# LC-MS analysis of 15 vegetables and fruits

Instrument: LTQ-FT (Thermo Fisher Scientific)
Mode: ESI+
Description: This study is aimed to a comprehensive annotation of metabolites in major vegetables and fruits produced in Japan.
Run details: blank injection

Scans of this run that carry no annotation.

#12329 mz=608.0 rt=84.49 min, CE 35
	590.2/10000
	589.4/8076
	566.7/6284
	591.2/4390
	313.3/3269
	533.9/2620
	561.9/2593
	549.4/2390
	450.3/1896
	561.0/1801
	385.1/1741
	255.4/1675
	512.4/1586
	357.5/1532
	489.1/1399
	563.2/1355
	583.6/1227
	174.0/1205
	373.2/1110
	393.0/1107
	431.3/1080
	598.3/1079

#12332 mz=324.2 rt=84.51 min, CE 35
	268.1/10000
	212.0/322
	306.4/187

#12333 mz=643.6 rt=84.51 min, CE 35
	336.3/10000
	335.3/9463
	413.7/5820
	625.0/5190
	337.9/4360
	503.3/3738
	625.9/3599
	597.6/3105
	596.2/2593
	448.5/2561
	425.2/2559
	643.6/2534
	601.1/2490
	608.7/2397
	367.9/2357
	203.0/2240
	566.2/2198
	588.0/2190
	356.8/2064
	442.3/2034
	549.3/1803
	200.1/1556

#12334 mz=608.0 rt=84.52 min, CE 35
	566.8/10000
	590.3/8101
	589.4/7583
	313.2/7251
	545.5/6919
	417.1/6592
	481.7/6323
	413.1/6074
	591.3/5654
	490.0/4438
	480.4/3901
	554.3/3677
	365.3/3147
	412.3/3047
	379.6/2993
	327.0/2959
	477.1/2883
	533.2/2852
	506.0/2649
	173.0/2460
	558.6/2375
	543.4/2284

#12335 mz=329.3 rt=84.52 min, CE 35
	311.3/10000
	252.9/1055
	251.1/703
	283.2/696
	297.3/691
	131.0/460
	295.0/418
	255.2/396
	187.1/378
	229.0/338
	112.9/321
	315.0/312
	215.0/270
	239.2/260
	250.4/257
	170.5/250
	249.2/247
	175.0/245
	293.1/239
	185.1/239
	148.9/228
	309.2/205

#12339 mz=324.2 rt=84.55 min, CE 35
	268.1/10000
	212.0/397
	306.2/179

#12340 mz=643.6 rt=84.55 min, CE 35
	371.1/10000
	526.8/8408
	611.4/8379
	626.5/8242
	625.2/7588
	335.3/7036
	555.4/6729
	620.8/6587
	582.9/6167
	415.4/5942
	320.2/4578
	607.4/4290
	581.3/4202
	596.7/4199
	506.3/3965
	427.4/3833
	399.6/3723
	455.1/3535
	488.4/3191
	431.2/3081
	619.9/2949
	397.5/2798

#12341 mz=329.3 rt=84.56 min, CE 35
	311.1/10000
	253.0/1511
	250.9/1387
	283.1/695
	255.1/687
	215.1/637
	306.4/635
	229.1/608
	297.3/578
	175.0/569
	287.8/486
	312.0/484
	309.2/414
	197.1/345
	207.0/330
	130.9/319
	228.2/301
	275.4/294
	293.2/293
	187.1/283
	269.2/282
	183.0/272

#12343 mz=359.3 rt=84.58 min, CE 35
	341.2/10000
	251.1/2029
	265.2/1582
	323.4/640
	344.1/599
	247.2/472
	191.2/388
	342.3/331
	149.1/325
	273.2/276
	315.3/263
	108.9/249
	245.2/238
	313.1/228
	107.2/212
	121.1/187
	283.5/180
	281.4/166
	295.2/166
	235.2/164
	202.9/156
	291.0/147

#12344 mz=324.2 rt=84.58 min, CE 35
	268.1/10000
	212.1/273
	306.2/185

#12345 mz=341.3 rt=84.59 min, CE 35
	324.2/10000
	248.2/798
	149.0/303
	293.1/295
	135.0/264
	135.9/248
	122.0/221
	232.2/201
	231.1/192
	325.2/191
	173.0/187
	121.0/184
	109.0/183
	218.2/182
	296.3/170
	311.2/166
	300.1/165
	204.2/163
	217.1/161
	107.0/161
	143.0/150
	247.3/149

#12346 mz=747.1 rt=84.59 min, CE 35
	747.2/10000
	729.0/9971
	728.1/7114
	705.2/7075
	633.7/6455
	383.4/4956
	675.5/4666
	699.6/4172
	659.0/3877
	582.1/3784
	679.5/3706
	665.6/3550
	729.6/3523
	455.2/3518
	476.3/3494
	530.9/3203
	693.7/3093
	715.6/2996
	263.1/2861
	526.9/2803
	741.1/2729
	309.4/2603

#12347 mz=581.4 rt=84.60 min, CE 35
	563.3/10000
	521.3/3784
	535.2/2625
	551.7/2622
	227.0/2412
	271.1/1980
	299.0/1622
	558.0/1593
	540.9/1515
	564.1/1366
	408.2/1329
	257.1/1290
	545.3/1242
	315.3/1117
	533.2/1055
	290.4/972
	197.0/941
	254.4/872
	221.2/790
	207.1/782
	295.4/764
	283.2/728

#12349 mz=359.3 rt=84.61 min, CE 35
	341.3/10000
	251.2/2224
	265.2/1377
	323.1/638
	315.5/587
	247.1/421
	149.2/337
	271.1/266
	317.9/264
	317.2/261
	328.2/249
	301.1/234
	287.6/220
	233.3/201
	151.0/186
	183.1/170
	313.3/167
	339.3/154
	207.4/142
	253.3/136
	261.1/131
	210.9/127

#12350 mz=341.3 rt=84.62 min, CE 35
	324.2/10000
	323.5/648
	248.2/559
	135.0/479
	296.3/372
	246.1/342
	300.6/319
	136.1/294
	122.0/290
	232.2/265
	218.1/260
	299.9/244
	121.0/229
	150.0/223
	306.2/204
	217.2/196
	247.3/185
	148.9/183
	325.1/172
	293.1/167
	163.1/156
	231.2/146

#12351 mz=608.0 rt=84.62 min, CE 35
	589.3/10000
	566.9/4395
	566.3/3472
	590.5/3127
	607.6/2585
	550.3/2318
	433.6/2290
	547.2/2133
	460.6/1957
	461.5/1725
	571.7/1484
	548.6/1343
	435.4/1326
	385.0/1304
	577.5/1270
	591.2/1227
	535.7/1188
	255.1/1141
	529.1/1115
	413.2/1014
	229.1/990
	583.4/944

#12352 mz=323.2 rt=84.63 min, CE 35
	268.2/10000
	305.2/3816
	245.2/1075
	183.0/930
	247.1/925
	267.4/914
	287.2/881
	265.2/849
	149.0/819
	277.3/786
	295.1/714
	121.0/669
	134.9/583
	104.9/551
	263.2/487
	139.0/485
	253.0/451
	133.0/426
	141.0/424
	169.0/407
	165.0/384
	308.2/384

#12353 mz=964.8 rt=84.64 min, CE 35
	770.0/10000
	918.3/8467
	920.0/3572
	426.0/3508
	772.5/2598
	947.6/2463
	519.3/1937
	685.3/1907
	281.6/1838
	687.4/1697

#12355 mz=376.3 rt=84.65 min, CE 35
	358.7/10000
	341.3/7622
	359.4/4482
	327.3/3279
	358.0/3232
	340.7/2917
	305.4/2869
	367.0/2419
	334.9/2074
	354.4/1851
	308.5/1549
	319.4/1395
	345.2/1379
	312.4/1071
	333.2/1014
	317.4/960
	194.9/959
	367.9/799
	338.2/786
	321.2/724
	122.9/679
	374.4/628

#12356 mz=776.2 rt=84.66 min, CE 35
	759.9/10000
	742.4/6196
	281.0/6108
	447.0/6079
	504.9/4849
	631.0/4036
	390.5/3496
	596.1/3191
	444.8/3054
	696.0/2935
	686.9/2671
	758.8/2620
	351.3/2537
	371.9/2527
	625.4/2524
	325.3/2418
	690.3/2416
	437.4/2379
	521.1/2372
	483.4/2349
	491.4/2273
	551.1/2233

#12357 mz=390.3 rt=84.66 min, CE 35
	341.3/10000
	358.9/715
	373.0/432
	372.2/396
	354.8/259
	323.2/130
	327.4/121
	301.2/119
	308.9/111
	283.2/105
	221.0/104

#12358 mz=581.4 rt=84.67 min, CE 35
	563.2/10000
	433.3/2874
	558.6/2407
	449.4/2382
	535.5/2188
	545.6/2043
	254.9/1981
	564.4/1882
	519.2/1736
	315.2/1707
	403.3/1519
	573.0/1511
	521.3/1377
	399.2/1181
	540.1/1149
	534.5/1088
	395.4/992
	537.6/981
	191.2/960
	368.7/933
	353.1/920
	419.2/831

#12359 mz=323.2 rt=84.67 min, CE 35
	268.1/10000
	305.2/4705
	183.0/1342
	247.1/1311
	134.9/1292
	245.2/1202
	267.4/1089
	171.0/957
	175.0/826
	185.1/805
	149.0/804
	277.1/795
	287.2/765
	306.4/752
	295.1/751
	323.3/745
	169.0/709
	121.0/706
	197.1/698
	195.0/668
	265.2/641
	205.1/627

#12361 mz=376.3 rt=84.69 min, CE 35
	341.3/10000
	359.2/3738
	305.4/3660
	327.2/2020
	269.1/1683
	358.5/1571
	340.5/1528
	335.2/1213
	345.2/1082
	313.1/1059
	232.2/820
	308.5/792
	302.3/662
	329.3/574
	155.9/566
	306.3/555
	372.3/536
	347.5/530
	332.2/528
	227.2/522
	320.4/462
	207.3/443

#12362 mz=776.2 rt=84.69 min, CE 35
	503.0/10000
	281.1/9766
	740.7/6401
	739.7/5371
	728.3/4067
	453.9/3938
	757.3/3701
	592.9/3328
	629.5/2944
	758.4/2896
	267.1/2842
	265.2/2771
	355.0/2310
	429.4/2214
	388.7/2102
	547.5/1997
	492.0/1726
	341.0/1669
	759.0/1642
	485.3/1545
	520.5/1530
	724.5/1476

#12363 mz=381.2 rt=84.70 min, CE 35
	363.3/10000
	308.3/4128
	364.3/567
	339.7/460
	323.1/379
	353.5/234
	311.1/212
	317.3/199
	345.1/194
	293.2/181
	321.2/157
	327.1/138
	221.1/130
	218.9/115
	208.9/114
	249.2/113
	319.4/107
	254.6/106
	240.3/106

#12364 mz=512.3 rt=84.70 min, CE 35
	494.8/10000
	476.3/2411
	382.3/2360
	220.9/1960
	446.4/1589
	409.1/1292
	463.2/992
	445.2/991
	406.4/920
	464.1/886
	374.0/845
	291.1/812
	286.0/697
	465.4/691
	260.1/601
	500.8/601
	202.0/599
	474.5/585
	274.0/543
	433.2/542
	362.3/524
	414.8/504

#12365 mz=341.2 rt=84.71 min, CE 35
	324.2/10000
	306.2/461
	248.2/432
	136.0/310
	247.4/283
	218.1/273
	135.0/245
	300.2/236
	232.1/201
	325.2/184
	272.1/182
	293.2/151
	166.0/151
	121.0/143
	296.4/142
	149.1/142
	246.2/140
	258.5/131
	107.8/130
	260.2/129
	216.9/128
	223.4/115

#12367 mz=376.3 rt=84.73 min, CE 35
	341.2/10000
	358.3/3577
	345.1/2786
	359.2/2008
	305.5/1704
	340.6/1422
	367.3/1410
	238.6/1396
	331.5/1176
	313.4/1104
	327.3/1042
	249.3/937
	240.5/867
	195.1/781
	308.1/721
	236.1/627
	335.0/616
	265.2/599
	134.9/558
	311.0/540
	297.9/532
	353.7/532

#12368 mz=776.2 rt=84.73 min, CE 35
	281.0/10000
	740.1/5879
	325.2/4077
	503.0/3738
	729.3/3652
	429.0/3579
	444.9/3083
	379.2/2554
	620.6/1864
	758.6/1863
	726.1/1719
	740.8/1522
	541.2/1501
	619.0/1438
	752.5/1382
	702.2/1240
	719.0/1196
	341.2/1195
	355.1/1177
	500.2/1177
	371.1/1125
	757.7/1074

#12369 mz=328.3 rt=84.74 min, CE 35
	310.2/10000
	282.2/803
	250.1/529
	228.2/480
	292.1/432
	213.1/370
	311.1/320
	170.1/281
	214.2/281
	129.9/274
	128.9/253
	279.2/234
	249.4/193
	297.2/191
	300.0/186
	97.0/181
	198.0/179
	142.9/177
	227.1/165
	141.0/161
	110.8/160
	109.0/152

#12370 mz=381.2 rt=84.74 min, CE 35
	363.2/10000
	308.3/3750
	364.5/735
	335.3/704
	323.1/399
	339.9/399
	337.4/379
	353.3/333
	283.4/318
	349.5/309
	239.0/291
	363.8/241
	293.3/239
	255.3/219
	342.8/194
	317.2/153
	195.0/139
	303.2/133
	377.3/131
	213.4/119
	359.8/116
	132.9/114

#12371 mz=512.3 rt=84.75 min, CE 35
	494.5/10000
	495.4/2729
	482.2/1892
	476.7/1815
	449.2/1810
	461.0/1512
	169.1/1427
	465.3/1302
	489.1/1226
	355.4/1202
	239.3/1075
	502.9/999
	161.0/965
	150.6/953
	424.2/946
	467.6/938
	225.0/901
	293.1/871
	380.3/862
	391.2/843
	454.4/813
	468.3/754

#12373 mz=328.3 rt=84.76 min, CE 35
	310.2/10000
	282.3/878
	250.2/755
	292.3/397
	228.2/312
	328.2/310
	128.9/296
	214.2/287
	311.1/280
	96.9/240
	200.2/221
	144.0/217
	297.1/211
	213.3/208
	279.3/207
	130.0/151
	227.1/148
	124.9/140
	272.1/138
	300.3/131
	141.9/126
	156.0/123

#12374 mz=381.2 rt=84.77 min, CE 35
	363.3/10000
	308.3/3281
	339.8/452
	321.1/373
	364.3/304
	293.3/236
	323.0/233
	335.2/212
	336.4/209
	353.5/193
	267.1/188
	371.7/177
	151.0/169
	372.4/163
	263.2/151
	323.9/144
	241.0/143
	287.2/142
	249.2/137
	182.8/127
	327.2/119
	197.1/107

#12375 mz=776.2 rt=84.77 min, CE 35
	740.5/10000
	281.1/8706
	502.9/7637
	757.5/5830
	370.9/3430
	355.1/3271
	445.1/3191
	758.6/2812
	397.2/2686
	729.6/2444
	325.2/2244
	688.9/2141
	429.1/1936
	415.2/1572
	763.6/1453
	407.0/1418
	411.2/1390
	679.3/1283
	507.6/1200
	583.6/1189
	717.2/1154
	296.9/1124

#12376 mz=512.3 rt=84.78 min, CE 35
	494.3/10000
	495.3/6851
	462.9/2211
	337.0/1584
	467.2/1346
	244.0/1257
	469.3/1205
	466.3/1113
	332.1/1039
	271.9/1038
	306.0/931
	474.0/856
	424.5/804
	234.1/770
	435.1/712
	165.0/664
	419.3/634
	199.4/602
	287.2/558
	453.4/504
	452.0/493
	442.4/491

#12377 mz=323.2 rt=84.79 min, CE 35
	268.1/10000
	305.3/4729
	181.0/995
	247.2/948
	142.9/946
	245.2/939
	157.0/912
	135.1/873
	281.1/785
	183.0/771
	121.0/757
	287.4/743
	227.0/742
	123.0/731
	212.0/714
	169.0/712
	109.1/691
	277.1/670
	129.0/641
	308.2/641
	105.1/617
	171.0/550

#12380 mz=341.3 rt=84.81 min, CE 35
	325.3/10000
	307.3/626
	247.2/331
	301.3/255
	123.0/168
	137.1/155
	249.2/150
	175.0/138
	135.1/102

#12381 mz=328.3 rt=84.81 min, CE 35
	310.2/10000
	282.2/759
	250.2/683
	228.2/639
	292.2/624
	156.0/349
	311.1/342
	214.1/327
	144.0/319
	213.0/318
	143.0/291
	129.1/283
	130.0/257
	212.0/249
	249.5/230
	328.1/228
	109.0/223
	227.2/216
	248.6/207
	183.0/195
	151.0/170
	300.3/170

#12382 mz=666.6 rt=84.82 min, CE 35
	648.3/10000
	656.8/2939
	666.6/2554
	311.2/2479
	448.5/1729
	649.5/1602
	630.5/1593
	582.5/1537
	561.5/1461
	214.1/1356
	550.8/1309
	221.9/1295
	423.2/1210
	242.9/1207
	620.1/1099
	209.1/1071
	229.3/1054
	435.0/1047
	595.4/1017
	383.3/1006
	313.1/983
	614.6/963

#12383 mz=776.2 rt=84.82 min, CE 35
	742.6/10000
	283.1/8159
	505.0/7065
	760.3/6738
	297.0/4668
	281.1/4062
	355.9/3760
	446.9/3604
	430.9/3474
	251.0/3308
	445.5/3171
	554.8/3042
	515.3/2952
	759.4/2854
	731.1/2830
	443.1/2825
	266.8/2717
	488.9/2581
	256.7/2510
	615.5/2487
	429.7/2395
	372.7/2366

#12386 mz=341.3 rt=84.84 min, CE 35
	325.2/10000
	307.3/599
	247.3/195
	301.3/184
	137.0/129
	249.4/129
	149.1/124
	175.1/120
	171.0/111

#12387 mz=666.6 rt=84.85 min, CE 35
	648.4/10000
	643.0/8999
	309.5/7144
	580.9/7139
	589.3/6104
	541.2/5728
	579.4/4473
	576.1/4463
	630.1/4299
	625.1/4280
	492.8/4243
	649.2/4233
	383.4/4197
	263.2/3740
	552.1/3735
	397.3/3511
	460.5/3499
	621.3/3311
	413.5/3308
	338.4/2961
	578.5/2959
	504.0/2925

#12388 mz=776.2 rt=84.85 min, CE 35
	741.2/10000
	503.0/4854
	504.0/4282
	371.8/4202
	445.9/3970
	759.3/3606
	733.5/3545
	429.6/3271
	282.1/3245
	587.4/3188
	425.2/2859
	341.8/2000
	776.4/1757
	253.1/1653
	280.9/1615
	705.8/1587
	529.3/1465
	419.3/1398
	519.9/1361
	770.3/1361
	543.3/1359
	577.1/1355

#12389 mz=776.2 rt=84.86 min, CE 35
	281.1/10000
	742.5/6567
	760.3/6284
	505.0/6113
	354.9/3560
	327.2/3396
	282.9/3337
	372.9/2869
	447.2/2756
	521.1/2379
	282.0/2314
	587.3/2277
	653.5/2122
	329.0/2112
	522.3/2056
	741.7/1986
	473.4/1948
	740.1/1793
	509.1/1752
	276.4/1732
	420.3/1693
	719.5/1609

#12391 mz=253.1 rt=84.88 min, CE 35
	150.9/10000
	253.1/5200
	235.0/3286
	225.2/2158
	237.9/1833
	197.0/1277
	152.0/1108
	128.9/855
	216.9/703
	183.1/450
	123.0/423
	179.1/421
	167.0/378
	195.3/366
	128.2/326
	138.7/325
	211.1/306
	132.9/294
	111.0/290
	207.1/280
	153.0/250
	232.5/245

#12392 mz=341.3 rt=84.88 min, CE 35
	325.3/10000
	307.2/912
	247.2/276
	111.0/177
	249.1/170
	123.0/161
	174.9/134
	315.0/130
	301.2/118
	135.0/117
	171.1/110
	149.0/108
	273.1/107

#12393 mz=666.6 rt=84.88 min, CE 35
	648.2/10000
	648.9/4858
	470.5/3752
	613.5/2761
	620.3/2756
	434.2/2593
	414.0/2356
	570.7/2202
	527.4/2169
	311.5/2124
	617.1/1683
	634.6/1631
	491.0/1586
	565.4/1569
	362.0/1542
	505.1/1357
	635.4/1356
	628.0/1355
	293.3/1335
	592.9/1333
	567.4/1288
	323.9/1193

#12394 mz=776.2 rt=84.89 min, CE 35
	741.6/10000
	281.1/4316
	627.3/3591
	355.1/3125
	759.2/2866
	400.1/2568
	629.5/2302
	268.2/2291
	296.8/2004
	776.4/1843
	681.8/1548
	503.9/1444
	635.6/1439
	719.0/1420
	341.1/1405
	731.8/1401
	745.2/1373
	395.3/1371
	570.5/1300
	408.1/1290
	689.7/1277
	628.4/1234

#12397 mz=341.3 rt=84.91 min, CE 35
	323.2/10000
	135.1/708
	247.2/688
	121.0/548
	217.0/533
	149.0/356
	172.9/292
	305.2/273
	108.9/269
	231.1/259
	245.2/252
	187.1/232
	299.1/202
	106.9/179
	161.0/132
	183.0/130
	295.1/127
	159.0/123
	191.1/122
	203.2/122
	177.1/121
	157.0/119

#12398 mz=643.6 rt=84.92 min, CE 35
	335.4/10000
	625.3/4937
	611.3/2974
	356.1/1738
	336.3/1438
	583.1/1414
	626.3/1331
	585.2/1219
	643.6/1174
	339.0/1085
	321.2/964
	445.2/964
	585.9/944
	293.3/894
	272.0/890
	378.9/859
	565.2/778
	455.2/773
	447.5/728
	601.2/690
	277.1/673
	503.3/644

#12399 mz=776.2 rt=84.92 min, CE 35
	759.0/10000
	741.8/5146
	503.5/4358
	281.2/2389
	735.9/2264
	733.3/1787
	369.3/1539
	664.2/1490
	741.2/1268
	509.2/1183
	250.1/1154
	266.9/1154
	282.1/1077
	646.6/1029
	561.4/1020
	689.4/962
	740.6/878
	445.2/865
	684.5/854
	617.1/817
	222.9/807
	759.9/780

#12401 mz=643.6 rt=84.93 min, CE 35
	626.2/10000
	607.6/6411
	336.5/5581
	577.2/3901
	308.2/2976
	576.1/2883
	487.0/2402
	600.7/2341
	337.3/2078
	335.4/2010
	627.2/1838
	341.1/1732
	409.3/1708
	599.3/1620
	461.3/1431
	609.3/1381
	469.2/1359
	473.3/1337
	569.4/1106
	448.3/1042
	189.0/1039
	382.2/977

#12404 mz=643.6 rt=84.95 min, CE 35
	625.6/10000
	335.5/8403
	336.5/4460
	628.4/4121
	597.3/3452
	598.4/3198
	612.5/2971
	626.2/1960
	411.3/1942
	594.1/1857
	554.9/1665
	421.4/1654
	511.4/1610
	383.2/1593
	602.5/1589
	467.5/1560
	449.5/1473
	264.8/1385
	427.2/1321
	481.6/1288
	643.4/1285
	389.5/1270

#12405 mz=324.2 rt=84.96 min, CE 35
	268.2/10000
	212.0/420
	306.1/173

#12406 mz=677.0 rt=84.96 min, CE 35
	659.3/10000
	311.4/8760
	619.6/8003
	551.5/7549
	273.3/7017
	599.4/6914
	596.1/6421
	615.2/5762
	313.3/5635
	370.5/5527
	641.1/5142
	657.1/5103
	239.2/5078
	463.5/4709
	603.8/4167
	660.4/4102
	618.6/3923
	648.5/3865
	515.4/3506
	491.2/3489
	411.3/3484
	655.5/3345

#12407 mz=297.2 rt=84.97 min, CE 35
	279.2/10000
	239.3/1179
	261.2/780
	281.2/682
	183.1/598
	237.1/489
	123.0/420
	197.1/400
	243.2/386
	169.0/329
	221.1/326
	203.1/294
	97.0/286
	135.1/257
	209.3/248
	251.0/240
	171.0/239
	219.1/220
	269.1/215
	255.2/199
	94.9/199
	111.0/193

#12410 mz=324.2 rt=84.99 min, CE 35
	268.1/10000
	212.0/298
	306.3/165
	305.4/101

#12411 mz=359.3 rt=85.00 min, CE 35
	341.2/10000
	251.3/1630
	265.3/1165
	323.3/564
	247.2/526
	315.0/346
	303.1/269
	344.1/246
	318.1/232
	165.2/199
	285.3/188
	135.1/184
	327.2/182
	343.1/169
	313.3/168
	295.3/164
	201.0/155
	233.3/147
	211.0/147
	132.9/141
	118.9/135
	255.8/134
